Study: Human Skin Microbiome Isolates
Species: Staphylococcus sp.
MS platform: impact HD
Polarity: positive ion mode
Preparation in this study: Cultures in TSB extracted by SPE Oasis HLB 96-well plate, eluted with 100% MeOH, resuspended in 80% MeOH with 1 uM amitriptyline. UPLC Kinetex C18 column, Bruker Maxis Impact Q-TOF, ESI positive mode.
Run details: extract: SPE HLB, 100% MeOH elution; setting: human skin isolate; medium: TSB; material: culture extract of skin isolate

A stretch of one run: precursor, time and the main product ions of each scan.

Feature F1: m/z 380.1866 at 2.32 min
70.036:16; 84.017:14; 101.045:4; 104.027:5
110.047:4; 112.062:9; 115.063:5; 120.057:4
127.064:4; 129.080:7; 130.027:60; 131.030:5
147.055:30; 155.062:4; 157.088:5; 183.106:11
183.131:12; 200.134:8; 213.071:10; 227.099:11
255.095:19; 272.123:100; 273.125:13; 315.167:56
316.170:9; 358.147:6; 375.174:38; 376.175:8

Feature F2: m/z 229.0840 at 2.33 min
70.036:4; 84.017:3; 115.030:6; 125.048:47
142.043:4; 153.082:11; 168.049:3; 181.079:100
182.081:5; 183.073:81; 184.077:7; 229.082:4

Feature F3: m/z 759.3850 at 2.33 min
115.062:2; 127.064:2; 129.080:2; 147.056:3
155.061:3; 171.058:3; 183.105:2; 183.131:3
189.069:2; 211.128:2; 227.098:3; 244.115:2
255.095:6; 272.123:7; 357.204:4; 358.147:2
375.174:2; 386.142:3; 403.169:3; 568.288:2
570.273:2; 585.316:2; 614.302:2; 631.322:4
742.357:10; 743.361:5; 744.361:2; 759.384:100

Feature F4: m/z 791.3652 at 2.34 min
84.053:18; 129.079:65; 155.061:21; 171.057:24
189.070:16; 212.123:19; 286.128:19; 299.160:34
338.174:18; 343.152:26; 382.201:23; 400.210:24
444.205:18; 483.253:28; 501.263:25; 527.243:26
545.256:27; 556.307:19; 596.287:16; 600.299:19
614.297:41; 632.308:50; 633.308:22; 658.287:20
676.298:51; 677.300:20; 747.370:20; 791.365:100

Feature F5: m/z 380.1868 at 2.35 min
70.036:21; 84.017:14; 86.069:6; 104.028:7
110.046:6; 112.062:9; 115.062:5; 120.057:6
129.079:10; 130.027:53; 147.055:26; 155.061:5
157.088:5; 171.057:4; 173.109:5; 183.106:10
183.130:13; 200.133:8; 213.071:11; 227.098:11
255.095:19; 272.123:100; 273.126:15; 315.167:48
316.170:8; 358.147:5; 375.173:37; 376.175:7

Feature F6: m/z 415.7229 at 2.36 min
70.036:22; 72.052:8; 86.069:6; 115.062:10
120.057:6; 129.079:11; 136.053:21; 143.096:51
155.061:6; 158.073:6; 171.058:8; 171.094:9
175.100:35; 198.107:7; 226.103:22; 233.114:59
234.117:11; 261.110:12; 268.127:8; 269.113:7
286.140:13; 303.166:6; 330.667:8; 366.170:8
383.197:30; 384.201:6; 400.223:100; 401.226:23

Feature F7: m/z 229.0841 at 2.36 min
70.036:4; 84.017:2; 115.030:7; 125.048:33
142.043:5; 153.081:7; 168.049:3; 181.079:67
182.069:3; 183.073:100; 184.077:9; 229.082:4

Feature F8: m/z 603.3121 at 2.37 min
70.036:7; 86.033:3; 115.063:3; 127.064:5
129.080:7; 130.027:3; 136.054:10; 143.060:3
147.055:17; 155.061:6; 169.114:15; 171.057:6
189.069:3; 197.111:20; 198.112:3; 226.104:3
227.087:6; 233.114:7; 244.115:100; 245.118:15
261.111:5; 342.172:2; 360.183:5; 407.186:9
408.189:3; 457.240:2; 504.243:6; 603.313:18

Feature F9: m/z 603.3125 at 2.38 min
70.036:7; 115.062:2; 127.064:4; 129.079:5
130.027:3; 136.053:10; 143.060:2; 147.055:19
155.061:5; 169.114:14; 171.057:4; 189.069:3
197.111:19; 198.113:3; 226.103:2; 227.087:6
233.114:7; 244.115:100; 245.118:14; 261.110:6
342.172:3; 360.183:4; 407.186:9; 408.188:3
457.239:2; 504.242:5; 603.312:18

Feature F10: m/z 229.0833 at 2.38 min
115.030:8; 125.048:14; 142.044:5; 146.039:2
153.082:4; 168.049:3; 181.079:30; 182.066:3
183.073:100; 184.076:8; 229.082:5

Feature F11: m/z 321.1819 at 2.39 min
70.035:35; 72.052:13; 84.053:46; 86.069:26
110.047:100; 116.046:8; 120.057:25; 127.063:29
129.079:20; 155.061:38; 156.060:9; 158.072:10
166.041:32; 169.115:19; 175.100:31; 176.100:9
178.115:11; 185.147:17; 197.111:7; 197.147:7
223.140:13; 226.140:8; 233.124:9; 234.109:16
235.106:9; 251.137:24; 263.126:30; 279.133:8

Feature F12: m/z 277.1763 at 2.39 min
70.036:67; 84.053:40; 86.069:41; 110.046:29
118.041:8; 120.057:35; 129.047:10; 129.079:60
130.043:19; 130.063:32; 132.059:9; 136.055:10
147.092:45; 155.060:8; 156.060:49; 157.065:7
159.071:29; 168.061:13; 169.114:37; 183.131:9
184.057:100; 185.059:11; 197.113:7; 202.070:58
226.139:15; 240.051:7; 244.151:70; 245.155:10

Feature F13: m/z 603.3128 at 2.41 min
70.036:7; 127.063:2; 129.079:2; 130.027:3
136.054:10; 147.055:18; 155.061:2; 169.114:14
171.057:3; 197.111:19; 198.113:3; 227.087:6
233.114:8; 244.115:100; 245.118:14; 261.110:6
342.172:3; 360.183:4; 407.186:9; 408.189:2
457.239:2; 504.241:5; 603.312:17

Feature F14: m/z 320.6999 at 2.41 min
70.036:41; 72.052:43; 84.053:34; 86.069:53
110.046:64; 115.062:10; 116.046:17; 120.057:18
127.063:80; 129.079:17; 155.061:100; 156.061:12
158.072:19; 166.042:18; 169.114:47; 175.100:83
185.147:42; 197.111:14; 198.069:9; 215.097:15
223.139:10; 226.140:15; 234.109:10; 251.136:16
254.137:13; 257.147:16; 263.126:21; 274.174:13

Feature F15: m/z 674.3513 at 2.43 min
70.036:5; 127.064:3; 129.079:3; 130.027:2
143.096:3; 147.055:12; 155.061:3; 171.057:3
171.093:3; 189.069:3; 226.103:2; 227.088:4
233.114:14; 234.117:2; 244.115:100; 245.118:14
261.110:8; 268.153:5; 407.186:5; 504.242:17
505.244:6

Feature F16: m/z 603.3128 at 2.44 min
70.036:13; 86.033:6; 86.069:6; 115.063:8
120.057:4; 127.063:11; 129.079:13; 136.053:10
143.060:6; 143.096:4; 147.055:17; 155.061:13
169.114:14; 171.057:15; 189.069:8; 197.111:21
198.111:4; 226.104:6; 227.088:6; 233.113:8
242.099:4; 244.115:100; 245.118:13; 261.110:6
360.185:4; 407.186:9; 504.240:5; 603.312:16

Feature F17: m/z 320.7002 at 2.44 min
70.036:36; 72.052:21; 84.053:49; 86.069:34
110.046:100; 116.047:11; 120.057:42; 127.063:41
128.083:8; 129.079:27; 136.054:10; 155.061:50
158.073:13; 166.041:27; 169.113:25; 175.100:42
176.100:9; 178.115:12; 185.147:18; 197.111:7
197.147:8; 223.140:12; 233.123:8; 234.109:15
235.104:7; 251.136:21; 257.149:9; 263.126:29

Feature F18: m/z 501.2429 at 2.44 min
70.036:15; 84.053:5; 86.033:6; 86.069:6
99.029:5; 110.046:5; 115.062:8; 120.057:5
127.063:9; 129.079:23; 130.027:14; 132.058:8
143.060:5; 143.096:5; 147.055:51; 155.060:12
159.071:7; 171.057:10; 187.068:15; 197.110:5
198.107:5; 226.103:9; 227.087:12; 230.113:10
244.115:100; 245.117:16; 261.110:6; 372.216:8

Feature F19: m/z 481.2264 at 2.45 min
70.036:42; 84.017:14; 84.053:19; 86.033:27
86.069:65; 110.046:19; 115.062:33; 120.057:35
127.064:44; 129.079:69; 132.079:25; 136.053:100
141.081:15; 143.060:27; 143.096:33; 148.039:19
155.061:49; 169.114:17; 171.057:50; 183.130:17
189.068:12; 193.080:78; 197.111:37; 212.124:12
221.076:17; 226.103:24; 243.120:25; 261.130:21

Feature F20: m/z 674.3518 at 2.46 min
70.036:4; 143.096:3; 147.055:13; 171.094:3
227.087:4; 233.114:14; 234.117:2; 244.115:100
245.118:13; 261.110:8; 268.152:5; 407.186:5
504.242:16; 505.245:6

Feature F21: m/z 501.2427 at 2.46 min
70.036:14; 84.053:5; 86.033:4; 86.069:7
99.029:6; 110.046:4; 115.062:6; 120.058:4
127.064:8; 129.079:17; 130.027:14; 132.058:7
143.060:5; 143.096:5; 147.055:52; 148.058:4
155.061:10; 159.071:7; 171.057:8; 187.068:17
226.103:7; 227.087:12; 230.114:10; 244.115:100
245.118:14; 258.111:5; 261.110:4; 372.216:4

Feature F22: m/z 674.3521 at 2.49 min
70.036:3; 143.096:3; 147.055:12; 171.094:3
227.088:4; 233.114:14; 234.117:2; 244.115:100
245.118:14; 261.110:8; 268.153:5; 407.186:5
504.242:18; 505.245:6

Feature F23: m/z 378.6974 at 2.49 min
70.036:27; 84.053:28; 88.012:8; 110.047:86
120.057:18; 127.064:26; 129.079:78; 155.061:33
166.041:41; 176.100:11; 178.115:9; 184.090:11
209.076:20; 221.124:9; 223.140:20; 224.160:16
226.103:20; 234.109:24; 235.105:17; 244.115:13
251.137:42; 252.154:10; 263.126:100; 264.129:19
336.158:10; 339.193:15; 351.242:8; 364.166:11

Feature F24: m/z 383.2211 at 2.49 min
70.036:13; 86.069:5; 110.047:3; 116.046:8
120.057:2; 127.064:98; 128.067:8; 129.079:3
155.061:100; 156.063:9; 183.130:5; 240.156:6
268.152:3

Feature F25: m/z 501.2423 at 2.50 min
70.036:22; 84.053:9; 86.033:9; 86.069:10
110.047:13; 115.062:10; 120.057:10; 127.064:13
129.079:31; 130.027:16; 132.057:7; 136.053:5
141.080:6; 143.060:9; 143.096:9; 147.055:51
155.061:16; 159.070:7; 171.057:16; 187.068:15
189.069:6; 197.111:6; 226.103:11; 227.086:14
230.113:10; 244.115:100; 245.118:14; 263.125:14

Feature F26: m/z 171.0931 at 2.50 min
70.036:6; 86.068:5; 115.029:52; 134.038:9
140.026:5; 142.040:8; 168.048:18; 169.056:100

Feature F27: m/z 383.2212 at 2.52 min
70.036:15; 84.053:3; 86.069:8; 110.047:3
116.047:9; 120.057:4; 127.063:100; 128.067:8
129.079:6; 136.054:3; 155.061:99; 156.063:7
169.114:3; 183.131:5; 215.123:7; 240.156:6
268.153:3

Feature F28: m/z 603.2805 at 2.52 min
70.036:15; 86.033:4; 86.069:5; 115.062:4
120.057:5; 127.063:6; 129.079:9; 130.027:14
143.060:5; 147.055:54; 148.058:4; 155.061:8
171.057:33; 183.131:100; 184.134:13; 189.069:4
211.128:45; 212.130:8; 219.064:29; 226.103:4
244.115:5; 247.061:24; 260.147:27; 261.150:4
344.118:19; 345.121:4; 357.204:69; 358.207:17

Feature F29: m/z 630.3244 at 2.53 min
70.036:7; 120.057:6; 129.079:10; 147.055:19
155.061:6; 169.114:7; 171.057:6; 183.131:8
197.111:13; 211.128:9; 217.103:19; 226.103:4
227.088:7; 240.120:8; 244.115:100; 245.118:16
294.170:5; 310.202:5; 312.182:14; 318.155:9
369.184:8; 387.196:7; 391.190:9; 411.254:15
412.257:4; 627.369:9; 628.371:4; 630.324:20

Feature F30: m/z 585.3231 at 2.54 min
70.036:14; 101.045:13; 115.062:14; 148.039:17
169.114:21; 171.057:16; 197.111:31; 198.108:24
214.139:13; 226.104:100; 227.106:14; 242.136:11
261.131:7; 270.132:9; 307.166:10; 325.177:26
326.180:6; 339.194:26; 340.196:6; 371.185:16
389.196:8; 410.269:6; 416.207:6; 438.266:12
469.226:13; 486.252:51; 487.255:15; 585.323:38

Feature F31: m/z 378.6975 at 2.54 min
70.036:23; 84.053:29; 110.046:81; 120.057:17
127.064:7; 129.079:86; 130.082:7; 155.061:8
166.041:44; 166.066:7; 176.100:11; 178.115:10
198.107:7; 209.076:13; 221.124:10; 223.140:19
224.159:9; 226.103:18; 234.109:25; 235.105:17
244.115:15; 251.136:42; 263.126:100; 264.129:17
336.158:9; 339.193:13; 351.241:9; 364.164:11

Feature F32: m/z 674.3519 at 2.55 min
70.036:5; 86.033:2; 115.062:2; 120.057:2
127.063:4; 129.079:4; 130.027:3; 143.096:4
147.055:13; 155.061:5; 171.057:5; 171.093:3
189.069:6; 226.103:3; 227.088:5; 233.114:15
234.117:3; 244.115:100; 245.116:14; 261.110:9
268.153:6; 407.186:5; 504.242:14; 505.243:5

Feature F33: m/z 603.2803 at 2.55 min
70.036:14; 86.033:3; 86.069:5; 127.064:3
129.079:5; 130.027:15; 143.060:2; 147.055:52
148.058:4; 153.045:2; 155.061:4; 171.057:26
183.131:100; 184.134:13; 211.128:45; 212.130:7
219.064:29; 220.067:3; 229.049:3; 247.061:21
248.063:3; 260.147:27; 261.150:4; 339.193:3
344.118:18; 345.121:4; 357.204:68; 358.207:16

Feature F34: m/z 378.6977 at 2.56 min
70.036:25; 84.053:35; 110.047:90; 120.057:20
129.079:90; 130.082:7; 156.057:8; 164.062:7
166.042:45; 176.100:13; 178.115:10; 198.106:10
209.076:11; 221.124:11; 223.140:21; 224.158:7
226.103:17; 234.109:25; 235.106:15; 244.115:15
251.137:42; 263.126:100; 264.129:16; 322.167:8
336.158:10; 339.194:12; 351.241:8; 364.165:12

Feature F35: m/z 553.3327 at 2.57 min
70.036:5; 130.027:4; 147.055:22; 169.114:4
183.131:16; 184.134:2; 197.111:3; 211.128:26
212.131:4; 227.088:7; 244.115:100; 245.118:15
292.190:2; 310.202:4; 343.188:3; 553.332:9

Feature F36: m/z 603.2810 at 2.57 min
70.036:20; 86.032:7; 86.069:8; 127.063:8
129.079:15; 130.027:15; 143.060:7; 147.055:54
155.061:14; 169.114:8; 171.057:36; 183.131:100
184.134:13; 197.111:7; 211.128:46; 212.130:7
219.064:26; 227.087:8; 233.113:8; 244.115:8
247.061:20; 260.147:25; 261.110:9; 326.161:10
344.118:16; 357.204:57; 358.208:13; 489.231:8

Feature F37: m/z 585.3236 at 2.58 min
70.036:23; 86.033:11; 86.069:12; 101.045:13
115.062:18; 127.063:14; 129.079:19; 143.060:13
143.096:10; 148.039:16; 155.061:23; 169.114:22
171.057:37; 189.069:17; 197.111:33; 198.107:22
214.139:11; 226.103:100; 227.105:15; 244.115:13
325.177:22; 339.193:24; 371.185:15; 438.266:11
469.226:10; 486.252:44; 487.253:14; 585.323:28

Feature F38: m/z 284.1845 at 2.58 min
70.036:47; 84.053:24; 86.069:43; 87.072:3
101.082:4; 110.047:10; 115.062:4; 120.057:5
129.079:40; 130.064:34; 144.061:2; 146.039:2
147.091:53; 148.096:5; 156.057:10; 183.131:50
184.134:4; 209.112:5; 211.128:10; 226.140:15
227.124:4; 235.103:3; 237.088:5; 244.151:100
245.155:10; 253.115:4; 260.181:2; 265.082:3

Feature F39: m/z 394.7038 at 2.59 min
70.036:10; 84.017:41; 86.069:65; 102.029:51
112.062:23; 130.027:14; 132.079:71; 140.060:10
157.088:21; 197.111:48; 198.113:8; 199.091:17
215.123:10; 226.104:10; 227.088:23; 241.069:9
241.115:97; 242.118:14; 243.120:47; 244.121:8
258.143:38; 269.112:51; 286.139:100; 287.142:16
354.206:13; 371.233:98; 372.235:20; 382.202:12

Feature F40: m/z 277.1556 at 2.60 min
70.036:90; 72.052:7; 84.016:37; 86.069:46
98.034:14; 107.024:28; 115.063:10; 119.025:8
120.057:36; 126.032:9; 130.027:56; 136.053:62
137.052:9; 147.055:42; 151.102:6; 166.067:9
169.114:59; 170.117:5; 171.094:14; 183.131:98
184.134:12; 197.111:17; 204.122:12; 211.128:100
212.131:10; 227.087:29; 244.115:36; 264.194:10

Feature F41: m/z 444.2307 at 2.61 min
70.036:27; 84.053:14; 86.069:20; 120.057:12
127.064:16; 129.079:46; 133.038:54; 143.096:12
153.081:14; 155.061:18; 167.062:13; 169.114:24
183.130:13; 184.090:18; 197.111:23; 201.089:26
212.086:67; 213.071:22; 229.090:32; 229.139:18
230.096:13; 246.131:42; 258.130:13; 280.155:13
326.161:23; 343.188:100; 344.191:15; 442.262:25

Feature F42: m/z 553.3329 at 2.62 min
70.036:8; 86.069:3; 120.057:2; 127.064:3
129.080:4; 130.027:4; 147.055:24; 155.061:5
169.114:5; 171.057:3; 183.131:20; 184.134:2
197.111:4; 199.091:2; 211.128:28; 212.131:5
226.103:3; 227.088:7; 244.115:100; 245.118:15
292.190:2; 310.202:4; 343.188:3; 440.244:2
553.332:9

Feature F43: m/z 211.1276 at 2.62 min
70.036:31; 86.069:19; 98.034:18; 110.035:3
112.002:4; 114.067:11; 126.055:4; 127.063:3
137.048:5; 138.106:42; 139.110:3; 153.045:16
154.053:100; 155.058:8; 155.133:15; 166.103:3
183.131:28; 194.100:4; 211.128:32

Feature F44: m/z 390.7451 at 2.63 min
70.036:24; 84.053:27; 86.069:10; 115.062:5
120.058:7; 129.080:23; 130.027:25; 147.055:60
155.134:7; 169.114:18; 181.115:22; 183.131:28
197.111:12; 197.148:17; 200.159:10; 210.144:7
211.128:19; 227.088:20; 228.155:6; 244.115:100
245.118:12; 286.139:5; 310.202:7; 313.249:7
323.234:18; 324.225:5; 341.246:25; 342.249:6

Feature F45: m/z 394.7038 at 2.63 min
70.036:48; 84.017:45; 84.053:31; 86.069:100
102.030:45; 110.047:30; 112.062:24; 120.057:76
129.079:75; 130.027:27; 132.079:66; 136.053:37
147.055:24; 166.066:34; 177.084:25; 183.130:36
197.111:46; 227.088:27; 229.140:30; 235.094:27
241.115:82; 243.120:38; 244.118:35; 258.143:41
269.112:45; 281.101:43; 286.139:78; 371.232:79

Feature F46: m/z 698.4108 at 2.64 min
70.036:9; 143.097:7; 171.094:11; 183.131:46
184.134:5; 199.091:11; 211.128:55; 212.131:8
215.123:10; 217.103:69; 218.105:7; 226.104:6
268.153:24; 294.170:22; 300.145:6; 312.182:100
313.184:18; 318.156:43; 319.159:8; 365.211:7
381.242:6; 383.222:16; 482.293:22; 483.296:7
486.251:5; 510.290:7; 528.300:45; 529.304:15

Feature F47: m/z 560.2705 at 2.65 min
70.036:9; 120.057:16; 141.081:27; 142.084:3
155.061:2; 169.078:41; 170.081:4; 217.118:8
245.099:100; 246.103:14; 298.144:4; 316.155:7
392.175:9; 393.178:2; 489.231:2; 560.269:8

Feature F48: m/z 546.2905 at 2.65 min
70.036:10; 116.047:13; 127.064:2; 129.079:2
136.054:14; 143.096:12; 155.061:3; 171.057:2
171.094:7; 233.114:100; 234.117:18; 261.110:49
262.113:10; 268.153:6; 279.122:18; 280.125:3
376.179:15; 377.182:4

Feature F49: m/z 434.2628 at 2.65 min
70.036:15; 84.053:8; 86.069:4; 129.080:34
130.027:14; 147.055:44; 169.114:11; 183.131:5
197.111:7; 198.107:5; 211.128:5; 216.119:18
227.088:13; 244.115:100; 245.118:14; 247.097:12
254.137:4; 256.152:7; 270.169:6; 297.181:12
302.139:11; 310.202:4; 315.193:13; 341.246:5
353.209:10; 369.242:12; 412.249:7; 428.281:14

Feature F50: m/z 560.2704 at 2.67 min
70.036:11; 120.057:17; 129.080:3; 141.081:29
142.084:3; 148.039:3; 155.061:3; 169.078:42
170.081:4; 171.057:3; 183.131:3; 217.118:9
227.088:2; 245.099:100; 246.103:14; 298.144:5
316.155:7; 392.175:8; 393.178:2; 489.230:2
560.271:7

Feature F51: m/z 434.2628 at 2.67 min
70.036:24; 84.053:18; 120.057:10; 129.079:94
130.028:14; 141.081:12; 147.055:44; 159.071:8
169.078:14; 169.114:11; 188.053:12; 205.081:8
216.118:19; 217.119:8; 227.088:14; 240.120:13
244.115:100; 245.117:16; 247.097:27; 248.100:8
297.181:11; 302.139:49; 311.161:15; 315.192:14
353.210:10; 369.242:12; 412.249:8; 428.281:14
